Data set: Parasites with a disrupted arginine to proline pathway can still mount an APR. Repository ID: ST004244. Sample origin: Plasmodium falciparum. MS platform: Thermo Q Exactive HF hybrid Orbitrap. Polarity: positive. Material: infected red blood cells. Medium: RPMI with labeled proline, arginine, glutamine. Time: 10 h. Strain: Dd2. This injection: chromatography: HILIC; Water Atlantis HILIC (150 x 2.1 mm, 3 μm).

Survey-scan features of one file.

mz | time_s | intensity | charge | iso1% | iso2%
167.013 | 752 | 5.7e5 | - | - | -
124.087 | 752 | 4.1e5 | - | - | -
125.986 | 754 | 1.5e6 | - | - | -
124.087 | 754 | 4.0e5 | - | - | -
74.096 | 754 | 1.4e6 | - | - | -
118.065 | 754 | 6.6e5 | - | - | -
167.013 | 754 | 5.0e5 | - | - | -
147.162 | 754 | 3.5e5 | - | - | -
124.087 | 755 | 4.7e5 | - | - | -
141.000 | 756 | 8.6e5 | - | - | -
100.075 | 756 | 3.1e6 | - | - | -
72.081 | 756 | 3.7e5 | - | - | -
118.086 | 756 | 1.3e6 | - | - | -
84.960 | 756 | 6.7e5 | - | - | -
102.128 | 756 | 5.7e5 | - | - | -
112.112 | 756 | 5.1e5 | - | - | -
163.133 | 756 | 5.0e5 | - | - | -
129.139 | 757 | 1.8e6 | - | - | -
74.096 | 757 | 1.4e6 | - | - | -
125.986 | 757 | 1.4e6 | - | - | -
182.985 | 758 | 3.7e5 | 1 | 5 | -
124.087 | 758 | 5.1e5 | - | - | -
147.168 | 758 | 2.2e6 | - | - | -
112.112 | 758 | 5.1e5 | - | - | -
72.081 | 758 | 3.8e5 | - | - | -
158.027 | 759 | 2.2e6 | - | - | -
172.133 | 759 | 8.3e5 | - | - | -
141.958 | 759 | 4.7e5 | - | - | -
129.139 | 759 | 1.7e6 | - | - | -
125.986 | 759 | 1.5e6 | - | - | -
84.960 | 759 | 6.6e5 | - | - | -
102.128 | 759 | 5.3e5 | - | - | -
112.112 | 759 | 4.9e5 | - | - | -
197.173 | 759 | 4.4e5 | - | - | -
72.081 | 759 | 3.6e5 | - | - | -
130.159 | 759 | 7.8e5 | - | - | -
163.133 | 759 | 4.9e5 | - | - | -
144.982 | 759 | 3.4e5 | - | - | -
172.133 | 760 | 9.4e5 | - | - | -
158.027 | 760 | 2.6e6 | - | - | -
141.000 | 760 | 9.0e5 | - | - | -
118.065 | 760 | 5.8e5 | - | - | -
102.128 | 760 | 4.7e5 | - | - | -
118.065 | 761 | 6.5e5 | - | - | -
112.112 | 761 | 4.5e5 | - | - | -
74.096 | 762 | 1.4e6 | - | - | -
167.013 | 762 | 4.3e5 | - | - | -
129.139 | 762 | 1.6e6 | - | - | -
124.087 | 762 | 4.4e5 | - | - | -
147.162 | 762 | 3.9e5 | - | - | -
158.027 | 762 | 2.6e6 | - | - | -
100.075 | 763 | 2.9e6 | - | - | -
118.065 | 764 | 6.1e5 | - | - | -
163.133 | 764 | 4.6e5 | - | - | -
129.139 | 765 | 1.6e6 | - | - | -
125.986 | 765 | 1.5e6 | - | - | -
118.086 | 765 | 1.2e6 | - | - | -
112.112 | 765 | 5.2e5 | - | - | -
158.027 | 765 | 2.5e6 | - | - | -
129.139 | 765 | 1.6e6 | - | - | -
118.086 | 765 | 1.1e6 | - | - | -
130.159 | 765 | 7.5e5 | - | - | -
124.087 | 765 | 4.6e5 | - | - | -
141.958 | 765 | 4.6e5 | - | - | -
141.958 | 766 | 4.9e5 | - | - | -
102.128 | 766 | 4.6e5 | - | - | -
118.065 | 766 | 6.0e5 | - | - | -
100.075 | 767 | 2.9e6 | - | - | -
74.096 | 767 | 1.4e6 | - | - | -
118.086 | 767 | 1.1e6 | - | - | -
130.159 | 767 | 7.7e5 | - | - | -
197.173 | 767 | 4.4e5 | - | - | -
72.081 | 767 | 3.8e5 | - | - | -
112.112 | 767 | 4.8e5 | - | - | -
124.087 | 767 | 4.5e5 | - | - | -
158.027 | 767 | 2.4e6 | - | - | -
197.173 | 767 | 3.6e5 | - | - | -
187.225 | 768 | 1.6e6 | - | - | -
184.073 | 768 | 1.4e6 | - | - | -
118.086 | 768 | 1.2e6 | - | - | -
141.958 | 768 | 5.3e5 | - | - | -
129.139 | 768 | 1.5e6 | - | - | -
172.133 | 768 | 9.7e5 | - | - | -
130.159 | 768 | 7.8e5 | - | - | -
163.133 | 768 | 5.4e5 | - | - | -
167.013 | 768 | 5.2e5 | - | - | -
124.087 | 768 | 4.7e5 | - | - | -
100.076 | 769 | 2.9e6 | 1 | 6 | -
118.065 | 769 | 6.1e5 | - | - | -
158.027 | 770 | 2.8e6 | - | - | -
216.085 | 770 | 1.6e6 | - | - | -
141.000 | 770 | 9.6e5 | - | - | -
214.094 | 770 | 3.8e5 | - | - | -
130.159 | 770 | 8.0e5 | - | - | -
125.986 | 770 | 1.5e6 | - | - | -
102.128 | 770 | 5.5e5 | - | - | -
112.112 | 771 | 4.4e5 | - | - | -
146.167 | 771 | 3.6e5 | - | - | -
144.982 | 771 | 3.4e5 | - | - | -
130.159 | 771 | 8.1e5 | - | - | -
100.075 | 771 | 2.8e6 | - | - | -
231.116 | 772 | 8.8e5 | - | - | -
84.960 | 772 | 6.4e5 | - | - | -
141.958 | 772 | 5.4e5 | - | - | -
100.075 | 772 | 2.9e6 | - | - | -
129.139 | 772 | 1.5e6 | - | - | -
125.986 | 772 | 1.4e6 | - | - | -
118.065 | 772 | 5.9e5 | - | - | -
102.128 | 772 | 4.8e5 | - | - | -
172.133 | 773 | 9.6e5 | - | - | -
74.096 | 773 | 1.3e6 | - | - | -
112.112 | 773 | 4.4e5 | - | - | -
130.159 | 773 | 7.6e5 | - | - | -
129.139 | 774 | 1.5e6 | - | - | -
141.000 | 774 | 8.9e5 | - | - | -
197.173 | 774 | 4.1e5 | - | - | -
102.128 | 774 | 4.7e5 | - | - | -
124.087 | 774 | 4.2e5 | - | - | -
197.173 | 775 | 4.1e5 | 1 | 8 | -
158.027 | 776 | 2.8e6 | - | - | -
141.959 | 776 | 5.0e5 | - | - | -
74.096 | 776 | 1.3e6 | - | - | -
100.075 | 776 | 3.0e6 | - | - | -
147.168 | 776 | 1.8e6 | - | - | -
129.139 | 776 | 1.4e6 | - | - | -
118.086 | 776 | 1.2e6 | - | - | -
130.159 | 776 | 7.9e5 | - | - | -
197.173 | 776 | 4.5e5 | - | - | -
163.133 | 776 | 4.5e5 | - | - | -
125.986 | 776 | 1.5e6 | - | - | -
118.065 | 777 | 6.3e5 | - | - | -
216.085 | 777 | 1.6e6 | - | - | -
141.000 | 777 | 8.9e5 | - | - | -
84.960 | 777 | 5.9e5 | - | - | -
130.159 | 778 | 7.5e5 | - | - | -
197.173 | 778 | 4.0e5 | - | - | -
100.076 | 778 | 3.0e6 | - | - | -
102.128 | 778 | 5.0e5 | - | - | -
147.168 | 779 | 1.8e6 | - | - | -
187.225 | 779 | 1.6e6 | - | - | -
184.073 | 779 | 1.0e6 | - | - | -
141.958 | 779 | 6.4e5 | - | - | -
112.112 | 779 | 4.7e5 | - | - | -
158.027 | 779 | 2.4e6 | - | - | -
197.173 | 779 | 4.0e5 | - | - | -
163.133 | 779 | 4.9e5 | 1 | 11 | -
100.075 | 780 | 2.9e6 | - | - | -
125.986 | 780 | 1.5e6 | - | - | -
167.013 | 780 | 5.2e5 | - | - | -
124.087 | 780 | 4.6e5 | - | - | -
144.982 | 780 | 3.5e5 | - | - | -
84.960 | 780 | 6.8e5 | - | - | -
112.112 | 781 | 3.9e5 | - | - | -
74.096 | 781 | 1.4e6 | - | - | -
129.139 | 781 | 1.3e6 | - | - | -
130.159 | 781 | 7.7e5 | - | - | -
167.013 | 781 | 4.3e5 | - | - | -
141.958 | 782 | 6.1e5 | - | - | -
100.076 | 782 | 2.9e6 | - | - | -
187.225 | 782 | 1.3e6 | - | - | -
141.000 | 782 | 9.2e5 | - | - | -
118.065 | 783 | 6.0e5 | - | - | -
112.112 | 783 | 4.0e5 | - | - | -
129.139 | 783 | 1.2e6 | - | - | -
74.096 | 783 | 1.3e6 | - | - | -
100.075 | 784 | 3.0e6 | - | - | -
147.168 | 784 | 1.7e6 | - | - | -
125.986 | 784 | 1.4e6 | - | - | -
118.086 | 784 | 1.1e6 | - | - | -
130.159 | 784 | 7.8e5 | - | - | -
84.960 | 784 | 6.8e5 | - | - | -
163.133 | 784 | 5.4e5 | - | - | -
102.128 | 784 | 4.5e5 | - | - | -
194.154 | 784 | 3.4e5 | - | - | -
124.087 | 785 | 4.3e5 | - | - | -
197.173 | 785 | 3.9e5 | 1 | 8 | -
141.958 | 785 | 6.9e5 | - | - | -
118.065 | 785 | 6.1e5 | - | - | -
112.112 | 785 | 4.6e5 | - | - | -
158.027 | 785 | 2.6e6 | - | - | -
231.116 | 785 | 8.3e5 | - | - | -
84.960 | 786 | 6.5e5 | - | - | -
74.096 | 786 | 1.3e6 | - | - | -
141.000 | 786 | 9.5e5 | - | - | -
163.133 | 786 | 4.6e5 | - | - | -
124.087 | 786 | 3.9e5 | - | - | -
102.128 | 786 | 4.9e5 | - | - | -
167.013 | 786 | 4.8e5 | - | - | -
130.159 | 787 | 7.1e5 | - | - | -
100.076 | 788 | 2.9e6 | - | - | -
158.027 | 788 | 2.4e6 | - | - | -
74.096 | 788 | 1.2e6 | - | - | -
187.225 | 788 | 1.5e6 | - | - | -
125.986 | 788 | 1.4e6 | - | - | -
182.985 | 788 | 4.5e5 | - | - | -
163.133 | 789 | 4.8e5 | - | - | -
197.173 | 790 | 4.2e5 | - | - | -
187.225 | 790 | 1.5e6 | - | - | -
184.073 | 790 | 8.5e5 | - | - | -
130.159 | 790 | 8.1e5 | - | - | -
141.958 | 790 | 7.0e5 | - | - | -
118.065 | 790 | 6.1e5 | - | - | -
167.013 | 791 | 5.0e5 | - | - | -
163.133 | 791 | 4.9e5 | - | - | -
124.087 | 791 | 4.1e5 | - | - | -
100.075 | 791 | 3.0e6 | - | - | -
158.027 | 791 | 2.8e6 | - | - | -
129.139 | 791 | 1.1e6 | - | - | -
141.000 | 791 | 9.6e5 | - | - | -
141.958 | 791 | 6.9e5 | - | - | -
194.154 | 791 | 3.4e5 | - | - | -
84.960 | 791 | 6.5e5 | - | - | -
197.173 | 791 | 4.0e5 | - | - | -
147.168 | 792 | 1.5e6 | - | - | -
141.958 | 792 | 6.6e5 | - | - | -
102.128 | 792 | 4.7e5 | - | - | -
182.985 | 793 | 4.9e5 | - | - | -
167.013 | 793 | 4.5e5 | - | - | -
158.027 | 793 | 2.4e6 | - | - | -
118.065 | 794 | 6.0e5 | - | - | -
187.225 | 795 | 1.5e6 | - | - | -
102.128 | 795 | 4.7e5 | - | - | -
129.139 | 795 | 1.1e6 | - | - | -
130.159 | 795 | 7.9e5 | - | - | -
197.173 | 795 | 4.1e5 | 1 | 7 | -
100.076 | 796 | 2.9e6 | - | - | -
144.982 | 796 | 3.7e5 | - | - | -
100.075 | 796 | 2.9e6 | - | - | -
84.960 | 796 | 6.6e5 | - | - | -
124.087 | 796 | 4.3e5 | - | - | -
147.168 | 797 | 1.5e6 | - | - | -
197.173 | 798 | 3.5e5 | 1 | 10 | -
144.982 | 798 | 3.4e5 | - | - | -
125.986 | 798 | 1.3e6 | - | - | -
129.139 | 798 | 1.1e6 | - | - | -
184.073 | 799 | 6.4e5 | - | - | -
167.013 | 799 | 4.4e5 | - | - | -
102.128 | 799 | 4.4e5 | - | - | -
158.027 | 799 | 2.9e6 | - | - | -
216.085 | 799 | 1.6e6 | - | - | -
141.000 | 799 | 9.6e5 | - | - | -
118.065 | 799 | 6.1e5 | - | - | -
130.159 | 800 | 7.2e5 | - | - | -
163.133 | 800 | 4.9e5 | - | - | -
197.173 | 800 | 4.2e5 | - | - | -
125.986 | 800 | 1.4e6 | - | - | -
129.139 | 800 | 1.0e6 | - | - | -
124.087 | 800 | 3.9e5 | - | - | -
141.958 | 801 | 7.2e5 | - | - | -
158.027 | 801 | 2.6e6 | - | - | -
84.960 | 801 | 6.6e5 | - | - | -
100.075 | 802 | 2.8e6 | - | - | -
130.159 | 802 | 7.4e5 | - | - | -
167.013 | 802 | 3.7e5 | - | - | -
141.958 | 802 | 7.6e5 | - | - | -
100.075 | 802 | 2.8e6 | - | - | -
125.986 | 802 | 1.4e6 | - | - | -
74.096 | 802 | 1.3e6 | - | - | -
184.073 | 802 | 6.4e5 | - | - | -
182.985 | 802 | 5.2e5 | - | - | -
163.133 | 802 | 4.7e5 | - | - | -
102.128 | 802 | 4.4e5 | - | - | -
130.159 | 803 | 8.0e5 | - | - | -
158.027 | 803 | 2.6e6 | - | - | -
124.087 | 803 | 4.3e5 | - | - | -
125.986 | 804 | 1.4e6 | - | - | -
184.073 | 804 | 6.4e5 | - | - | -
182.985 | 804 | 6.1e5 | - | - | -
102.128 | 804 | 4.4e5 | - | - | -
197.173 | 804 | 4.3e5 | - | - | -
141.958 | 804 | 7.8e5 | - | - | -
74.096 | 805 | 1.3e6 | - | - | -
129.139 | 805 | 1.0e6 | - | - | -
141.958 | 806 | 7.8e5 | - | - | -
129.139 | 806 | 9.7e5 | - | - | -
197.173 | 806 | 4.0e5 | - | - | -
130.159 | 806 | 8.0e5 | - | - | -
102.128 | 806 | 4.5e5 | - | - | -
118.065 | 807 | 6.1e5 | - | - | -
124.087 | 807 | 3.9e5 | - | - | -
100.075 | 808 | 2.9e6 | - | - | -
125.986 | 808 | 1.4e6 | - | - | -
129.139 | 808 | 9.6e5 | - | - | -
167.013 | 808 | 4.9e5 | - | - | -
147.168 | 808 | 1.3e6 | - | - | -
158.027 | 809 | 2.4e6 | - | - | -
118.086 | 809 | 1.1e6 | - | - | -
141.958 | 809 | 8.0e5 | - | - | -
84.960 | 809 | 5.9e5 | - | - | -
197.173 | 809 | 4.5e5 | - | - | -
167.013 | 809 | 4.1e5 | - | - | -
216.085 | 809 | 1.6e6 | - | - | -
231.116 | 809 | 9.0e5 | - | - | -
77.038 | 809 | 3.6e5 | 1 | 9 | -
74.096 | 809 | 1.3e6 | - | - | -
100.075 | 811 | 3.0e6 | 1 | 6 | -
125.986 | 811 | 1.3e6 | - | - | -
167.013 | 811 | 4.5e5 | - | - | -
141.000 | 811 | 9.8e5 | - | - | -
163.133 | 811 | 4.8e5 | - | - | -
141.958 | 812 | 8.4e5 | - | - | -
129.139 | 812 | 8.5e5 | - | - | -
167.013 | 812 | 4.3e5 | - | - | -
125.986 | 812 | 1.3e6 | - | - | -
182.985 | 812 | 6.0e5 | - | - | -
124.087 | 812 | 4.2e5 | - | - | -
197.173 | 812 | 4.0e5 | 1 | 9 | -
147.168 | 813 | 1.1e6 | - | - | -
100.076 | 813 | 2.7e6 | - | - | -
102.128 | 813 | 4.1e5 | - | - | -
158.027 | 813 | 2.5e6 | - | - | -
141.958 | 813 | 9.0e5 | - | - | -
187.225 | 813 | 1.5e6 | - | - | -
130.159 | 813 | 8.1e5 | - | - | -
167.013 | 813 | 4.2e5 | - | - | -
129.139 | 814 | 8.4e5 | - | - | -
84.960 | 814 | 6.4e5 | - | - | -
163.133 | 814 | 5.0e5 | - | - | -
184.073 | 814 | 4.6e5 | - | - | -
141.000 | 814 | 8.6e5 | - | - | -
130.159 | 814 | 7.5e5 | - | - | -
125.986 | 815 | 1.3e6 | - | - | -
163.133 | 815 | 5.0e5 | - | - | -
167.013 | 815 | 4.6e5 | - | - | -
194.115 | 815 | 3.4e5 | - | - | -
118.065 | 815 | 5.9e5 | - | - | -
102.128 | 815 | 4.2e5 | - | - | -
141.958 | 816 | 9.0e5 | - | - | -
84.960 | 816 | 6.6e5 | - | - | -
184.073 | 816 | 5.1e5 | - | - | -
158.027 | 816 | 2.5e6 | - | - | -
141.000 | 816 | 8.9e5 | - | - | -
197.173 | 816 | 4.3e5 | 1 | 8 | -
118.065 | 817 | 5.6e5 | - | - | -
130.159 | 817 | 8.6e5 | - | - | -
184.073 | 817 | 5.0e5 | - | - | -
124.087 | 818 | 4.5e5 | - | - | -
102.128 | 818 | 4.4e5 | - | - | -
163.133 | 818 | 4.9e5 | - | - | -
129.139 | 818 | 8.3e5 | - | - | -
197.173 | 819 | 3.6e5 | 1 | 11 | -
158.027 | 819 | 2.5e6 | - | - | -
172.133 | 819 | 1.1e6 | - | - | -
100.076 | 819 | 2.9e6 | - | - | -
125.986 | 819 | 1.4e6 | - | - | -
74.096 | 819 | 1.3e6 | - | - | -
141.958 | 819 | 9.7e5 | - | - | -
130.159 | 819 | 8.7e5 | - | - | -
129.139 | 819 | 8.2e5 | - | - | -
118.065 | 819 | 5.9e5 | - | - | -
102.128 | 819 | 4.2e5 | - | - | -
84.960 | 819 | 5.8e5 | - | - | -
118.086 | 820 | 1.1e6 | - | - | -
163.133 | 820 | 4.8e5 | - | - | -
158.027 | 821 | 2.8e6 | - | - | -
118.065 | 821 | 5.4e5 | - | - | -
141.000 | 821 | 9.8e5 | - | - | -
100.076 | 822 | 2.9e6 | - | - | -
118.086 | 822 | 1.1e6 | - | - | -
196.169 | 822 | 3.1e6 | - | - | -
125.986 | 822 | 1.4e6 | - | - | -
74.096 | 822 | 1.2e6 | - | - | -
124.087 | 822 | 3.9e5 | - | - | -
172.133 | 822 | 9.0e5 | - | - | -
118.065 | 823 | 6.0e5 | - | - | -
187.225 | 823 | 1.6e6 | - | - | -
141.958 | 823 | 9.5e5 | - | - | -
130.159 | 823 | 8.2e5 | - | - | -
184.073 | 823 | 4.7e5 | - | - | -
102.128 | 823 | 4.0e5 | - | - | -
118.086 | 823 | 1.2e6 | - | - | -
141.000 | 823 | 9.7e5 | 1 | 7 | -
158.027 | 824 | 2.8e6 | - | - | -
216.085 | 824 | 1.5e6 | - | - | -
130.159 | 824 | 7.4e5 | - | - | -
100.076 | 825 | 3.0e6 | - | - | -
158.027 | 826 | 2.2e6 | - | - | -
125.986 | 826 | 1.3e6 | - | - | -
167.013 | 826 | 4.5e5 | - | - | -
100.076 | 826 | 2.9e6 | - | - | -
197.173 | 826 | 4.2e5 | - | - | -
172.133 | 826 | 1.1e6 | - | - | -
130.159 | 826 | 8.4e5 | - | - | -
163.133 | 826 | 4.8e5 | - | - | -
124.087 | 826 | 4.2e5 | - | - | -
125.986 | 826 | 1.4e6 | - | - | -
141.959 | 826 | 9.9e5 | - | - | -
129.139 | 826 | 8.1e5 | - | - | -
102.128 | 826 | 4.1e5 | - | - | -
100.076 | 827 | 2.9e6 | - | - | -
158.027 | 827 | 2.3e6 | - | - | -
187.225 | 828 | 1.6e6 | - | - | -
74.096 | 828 | 1.2e6 | - | - | -
172.133 | 828 | 1.1e6 | - | - | -
158.027 | 828 | 2.5e6 | - | - | -
118.086 | 828 | 1.1e6 | - | - | -
163.133 | 828 | 4.2e5 | - | - | -
214.093 | 829 | 4.4e5 | - | - | -
118.086 | 829 | 1.1e6 | - | - | -
141.959 | 830 | 1.0e6 | - | - | -
